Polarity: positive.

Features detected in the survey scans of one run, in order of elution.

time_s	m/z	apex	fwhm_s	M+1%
970	599.507	2.6e1	4	-
970	186.970	2.1e1	7	-
970	570.580	5.1e1	7	-
970	659.610	4.3e1	22	-
970	730.702	3.3e1	11	-
970	397.280	2.1e1	5	-
971	581.557	7.2e1	11	-
971	512.500	7.0e1	5	-
971	688.647	6.3e1	36	-
971	583.569	4.5e1	5	-
971	482.452	3.4e1	10	-
971	291.199	3.0e1	3	-
971	490.414	1.8e1	3	-
971	565.530	7.6e1	9	-
971	546.485	6.4e1	5	-
971	551.513	6.0e1	12	-
971	532.469	5.9e1	13	41
971	617.562	5.4e1	9	-
971	645.580	4.4e1	7	-
971	441.307	2.7e1	4	-
971	566.875	2.5e1	10	-
971	145.955	2.5e1	3	-
971	129.981	2.4e1	5	-
971	143.067	2.0e1	3	-
972	510.485	7.1e1	18	-
972	358.292	6.3e1	4	32
972	666.655	6.1e1	3	-
972	702.653	5.0e1	6	-
972	670.606	4.4e1	5	-
972	251.187	3.0e1	2	-
972	602.546	8.7e1	32	-
972	522.488	7.1e1	13	-
972	690.666	5.8e1	8	-
972	413.254	5.6e1	5	-
972	700.650	4.0e1	12	-
972	362.917	3.7e1	8	-
972	143.958	3.7e1	16	-
972	507.466	2.5e1	3	-
973	648.615	9.0e1	16	-
973	674.634	7.7e1	15	-
973	609.592	6.4e1	7	-
973	265.953	5.2e1	3	-
973	714.664	4.6e1	23	-
973	506.457	4.4e1	15	-
973	722.681	3.8e1	3	-
973	407.320	3.3e1	9	-
973	547.483	2.8e1	3	-
973	726.675	2.5e1	4	-
973	498.881	3.4e1	11	-
973	641.568	3.2e1	5	-
973	427.316	2.2e1	5	-
973	182.956	2.0e1	7	-
973	499.493	1.8e1	3	-
974	619.569	6.4e1	4	-
974	514.511	3.4e1	7	-
974	492.434	3.4e1	4	-
974	511.487	3.0e1	3	-
974	613.516	2.8e1	9	-
974	454.433	1.9e1	4	-
974	544.473	4.4e1	3	-
974	523.487	3.7e1	14	-
974	103.953	2.7e1	13	-
974	529.230	2.3e1	5	-
975	581.561	7.5e1	35	-
975	652.649	6.1e1	6	-
975	723.666	2.0e1	4	-
975	516.437	1.8e1	5	-
975	658.607	7.8e1	19	-
975	644.593	6.9e1	5	-
975	575.511	4.7e1	7	-
975	535.481	4.5e1	17	-
975	572.493	4.4e1	5	-
976	406.317	8.2e1	11	-
976	526.512	7.5e1	8	-
976	621.590	7.3e1	11	-
976	597.584	5.5e1	9	-
976	686.632	5.4e1	11	-
976	589.531	4.9e1	3	-
976	537.505	4.9e1	9	-
976	706.693	4.5e1	5	-
976	675.641	4.5e1	13	-
976	627.552	3.9e1	7	-
976	718.704	3.8e1	6	-
976	434.319	3.2e1	7	-
976	140.990	3.1e1	9	-
976	102.084	2.3e1	3	-
976	567.547	6.8e1	15	-
976	664.658	6.7e1	5	-
976	565.537	6.7e1	8	-
976	496.467	5.5e1	9	-
976	691.676	3.0e1	4	-
976	699.645	2.5e1	4	-
976	685.404	2.1e1	4	-
977	619.578	7.9e1	20	-
977	588.532	7.6e1	4	-
977	633.132	6.6e1	3	-
977	631.574	5.5e1	17	-
977	617.559	5.4e1	6	-
977	549.498	4.7e1	3	-
977	635.134	4.2e1	2	-
977	712.648	3.9e1	8	-
977	708.682	3.4e1	6	-
977	313.227	2.0e1	4	-
977	756.715	2.0e1	7	-
977	468.452	1.9e1	5	-
977	678.663	7.3e1	33	-
977	508.472	6.2e1	6	-
977	520.472	6.0e1	14	-
977	674.641	5.9e1	3	-
977	623.604	5.7e1	14	-
977	647.603	5.2e1	7	-
977	680.675	4.4e1	5	-
977	547.474	4.3e1	6	-
977	532.478	3.9e1	3	-
977	558.483	3.8e1	7	-
977	528.530	3.7e1	17	-
977	653.642	2.9e1	7	-
977	499.484	2.7e1	3	-
978	614.542	7.1e1	26	-
978	586.518	5.5e1	5	-
978	651.627	5.2e1	6	-
978	640.572	4.5e1	6	-
978	537.497	4.4e1	5	-
978	541.531	4.1e1	4	-
978	486.490	2.6e1	6	-
978	111.517	2.3e1	6	-
978	115.081	2.1e1	7	-
978	557.577	2.1e1	5	-
978	102.089	2.0e1	6	-
978	186.143	1.9e1	8	-
978	526.517	6.9e1	4	-
978	661.621	5.4e1	10	-
978	673.606	4.3e1	6	-
978	525.497	4.2e1	12	-
978	663.640	4.0e1	3	-
978	716.668	3.2e1	3	-
978	507.460	3.1e1	8	-
978	470.455	2.8e1	4	-
979	574.518	7.6e1	8	-
979	688.641	6.6e1	6	-
979	583.572	5.2e1	6	-
979	337.323	4.8e1	4	-
979	597.596	4.2e1	5	-
979	482.444	4.0e1	7	-
979	362.919	3.1e1	4	-
979	355.268	2.7e1	6	-
979	524.504	8.8e1	4	-
979	584.585	4.4e1	7	-
979	523.496	3.9e1	5	-
979	549.502	3.6e1	3	-
979	677.656	3.4e1	5	-
979	706.678	3.4e1	4	-
979	509.476	3.4e1	5	-
979	521.459	3.0e1	7	-
979	480.439	2.6e1	3	-
979	663.456	2.2e1	4	-
979	669.572	2.1e1	4	-
980	539.520	5.7e1	15	-
980	496.473	5.5e1	12	43
980	702.678	4.5e1	4	-
980	514.517	3.6e1	9	-
980	143.061	2.0e1	6	-
980	605.559	7.1e1	13	-
980	621.597	6.8e1	5	-
980	633.581	6.1e1	6	-
980	628.565	5.4e1	4	-
980	642.569	5.0e1	6	-
980	589.520	4.7e1	5	-
980	494.450	3.8e1	12	-
980	487.354	2.8e1	8	-
980	513.499	2.7e1	3	-
980	533.470	2.7e1	3	-
980	731.687	2.1e1	4	-
980	182.962	1.9e1	7	-
981	607.571	7.4e1	10	-
981	338.334	5.3e1	6	-
981	569.562	5.3e1	11	-
981	671.611	3.4e1	8	-
981	480.431	3.0e1	4	-
981	647.608	4.9e1	5	-
981	587.516	3.6e1	5	-
981	559.485	3.1e1	4	-
981	443.319	2.8e1	5	-
981	507.256	2.7e1	4	-
981	472.461	2.3e1	5	-
982	644.589	7.0e1	17	-
982	595.584	6.4e1	4	-
982	704.676	5.0e1	13	-
982	615.534	4.4e1	6	-
982	573.493	3.0e1	7	-
982	492.449	3.0e1	7	-
982	144.979	8.7e1	101	-
982	609.597	5.9e1	10	-
982	700.631	4.5e1	5	-
982	680.683	3.9e1	4	-
982	511.487	3.0e1	3	-
982	102.085	2.7e1	10	-
982	136.019	2.1e1	12	-
983	646.600	8.3e1	5	-
983	638.640	7.8e1	8	-
983	574.510	6.1e1	5	-
983	556.558	5.2e1	11	-
983	656.590	5.0e1	6	-
983	720.699	3.1e1	3	-
983	730.692	2.8e1	4	-
983	732.693	2.7e1	6	-
983	421.321	2.0e1	6	-
983	401.914	2.0e1	4	-
983	610.606	8.8e1	13	-
983	555.548	4.5e1	11	-
983	706.700	4.0e1	5	-
983	599.514	3.2e1	5	-
983	485.342	2.7e1	5	-
983	478.428	2.6e1	6	-
983	881.594	2.5e1	3	-
983	557.448	2.3e1	5	-
983	111.521	1.8e1	4	-
984	522.477	7.7e1	4	-
984	546.484	5.7e1	25	-
984	692.669	5.7e1	6	-
984	441.328	4.2e1	10	-
984	689.650	4.1e1	4	-
984	129.985	3.1e1	13	-
984	157.076	2.9e1	6	-
984	326.870	2.0e1	6	-
984	621.581	7.0e1	5	-
984	635.607	6.5e1	17	-
984	688.651	5.3e1	10	-
984	665.643	4.9e1	7	-
984	570.575	4.2e1	5	-
984	506.447	4.1e1	8	-
984	694.684	3.5e1	7	-
984	557.467	2.5e1	11	-
984	519.453	1.8e1	7	-
985	660.620	7.6e1	14	-
985	591.546	6.4e1	11	-
985	146.978	4.4e1	68	-
985	362.914	4.0e1	6	-
985	500.497	2.5e1	8	-
985	139.986	2.3e1	9	-
985	676.653	7.4e1	27	49
985	666.651	5.5e1	4	-
985	551.518	5.2e1	6	-
985	575.506	4.9e1	12	-
985	336.314	4.1e1	4	-
985	837.562	4.1e1	4	-
985	655.566	3.4e1	7	-
986	623.594	6.0e1	6	-
986	642.572	5.7e1	7	-
986	336.321	4.6e1	5	-
986	603.551	4.5e1	4	-
986	539.512	3.9e1	3	-
986	571.476	2.3e1	4	-
986	495.460	1.8e1	5	-
986	588.524	8.5e1	11	-
986	610.594	7.6e1	8	-
986	338.331	4.4e1	8	-
986	643.570	3.8e1	5	-
986	673.634	3.2e1	4	-
987	674.634	6.7e1	23	-
987	595.572	6.4e1	11	-
987	658.596	6.2e1	3	-
987	549.497	4.8e1	9	-
987	663.640	4.7e1	7	-
987	629.565	3.4e1	6	-
987	522.489	7.0e1	11	55
987	553.537	5.1e1	5	-
987	617.567	5.0e1	4	-
987	661.625	4.9e1	12	-
987	793.539	4.4e1	5	-
987	558.485	4.2e1	4	-
987	714.655	3.3e1	7	-
987	103.954	2.5e1	9	-
987	529.407	2.3e1	4	-
988	548.504	7.8e1	6	-
988	553.530	5.6e1	5	-
988	537.499	4.9e1	6	-
988	539.526	4.6e1	4	-
988	670.594	4.1e1	4	-
988	657.581	3.9e1	5	-
988	547.481	3.9e1	7	-
988	466.416	2.6e1	6	-
988	672.619	6.6e1	14	-
988	572.490	4.3e1	7	-
988	639.633	3.3e1	4	-
988	494.459	3.2e1	8	-
988	527.526	3.0e1	4	-
988	469.911	2.8e1	11	-
989	647.613	5.1e1	6	-
989	684.612	4.7e1	3	-
989	1199.753	1.9e1	8	-
989	508.464	5.9e1	10	-
989	629.550	4.7e1	5	-
989	570.560	4.7e1	5	-
989	665.651	4.2e1	12	-
989	625.628	3.5e1	3	-
989	742.678	3.1e1	5	-
989	575.387	2.5e1	4	-
990	397.316	8.4e1	4	-
990	572.498	4.2e1	8	-
990	698.622	4.1e1	5	-
990	484.473	4.0e1	9	-
990	518.445	3.2e1	8	-
990	682.594	3.0e1	6	-
990	486.489	2.1e1	6	-
990	588.530	8.3e1	31	-
991	158.958	7.2e1	5	-
991	565.530	6.4e1	10	-
991	589.530	5.8e1	12	-
991	586.519	5.1e1	3	-
991	542.542	4.8e1	13	-
991	573.491	3.7e1	5	-
991	505.433	2.5e1	4	-
991	624.610	8.8e1	11	-
991	621.590	7.8e1	20	-
991	607.575	7.2e1	7	-
991	532.461	4.4e1	5	-
991	556.552	3.9e1	4	-
991	584.598	3.1e1	7	-
991	521.463	2.9e1	4	-
991	186.144	2.1e1	8	-
991	149.929	1.9e1	9	-
992	574.515	6.6e1	10	-
992	658.601	6.1e1	3	-
992	609.587	6.1e1	10	-
992	567.547	5.2e1	5	-
992	597.584	4.6e1	4	-
992	671.601	4.2e1	5	-
992	673.615	4.0e1	5	-
992	511.493	3.6e1	7	-
992	170.086	2.3e1	7	-
992	357.252	2.0e1	5	-
992	427.286	1.8e1	5	-
992	540.533	8.0e1	11	-
992	664.646	7.6e1	22	-
992	553.527	7.1e1	19	-
992	649.610	5.6e1	8	-
992	558.478	4.6e1	3	-
992	561.492	4.6e1	8	-
992	535.492	3.9e1	2	-
992	250.169	1.9e1	3	-
993	692.679	6.3e1	13	-
993	413.268	5.5e1	7	-
993	659.606	5.4e1	6	-
993	637.614	5.2e1	9	-
993	615.540	4.8e1	12	-
993	627.536	3.6e1	8	-
993	504.440	2.5e1	4	-
993	695.593	2.2e1	9	-
993	495.444	1.8e1	5	-
993	595.564	5.7e1	3	-
993	496.479	4.4e1	4	-
993	514.515	2.0e1	4	-
994	648.622	8.7e1	4	-
994	680.666	6.1e1	3	-
994	639.643	4.1e1	5	-
994	530.449	2.6e1	4	-
994	510.489	6.2e1	25	-
994	686.638	5.2e1	3	65
994	506.446	3.4e1	4	-
994	492.436	3.1e1	10	-
994	469.906	2.8e1	6	-
994	634.857	2.8e1	4	-
994	401.924	2.8e1	6	-
995	534.482	6.8e1	17	-
995	605.556	6.1e1	3	-
995	635.593	5.7e1	4	-
995	539.510	5.3e1	5	-
995	611.608	4.2e1	4	-
995	629.558	4.2e1	3	-
995	399.291	4.0e1	8	-
995	572.504	3.8e1	4	-
995	129.987	3.6e1	3	-
995	598.510	2.7e1	6	-
995	103.956	2.6e1	13	-
995	507.458	2.5e1	5	-
995	713.661	1.8e1	3	-
995	660.610	7.0e1	3	-
995	591.540	6.4e1	11	-
995	702.658	6.0e1	6	-
995	628.565	5.3e1	6	-
995	532.471	3.6e1	7	-
995	720.711	3.4e1	4	-
995	497.467	2.3e1	5	-
995	136.017	2.2e1	4	-
996	595.579	6.4e1	3	-
996	603.544	5.7e1	5	-
996	670.609	5.1e1	6	-
996	613.516	4.0e1	7	-
996	338.337	3.5e1	5	-
996	624.174	2.9e1	4	-
996	579.541	6.7e1	4	-
996	551.510	5.4e1	9	-
996	362.914	5.0e1	8	-
996	496.467	4.4e1	7	-
996	611.165	2.8e1	5	-
996	486.484	2.2e1	9	-
996	667.657	2.1e1	4	-
996	490.418	2.0e1	5	-
996	468.436	1.8e1	5	-
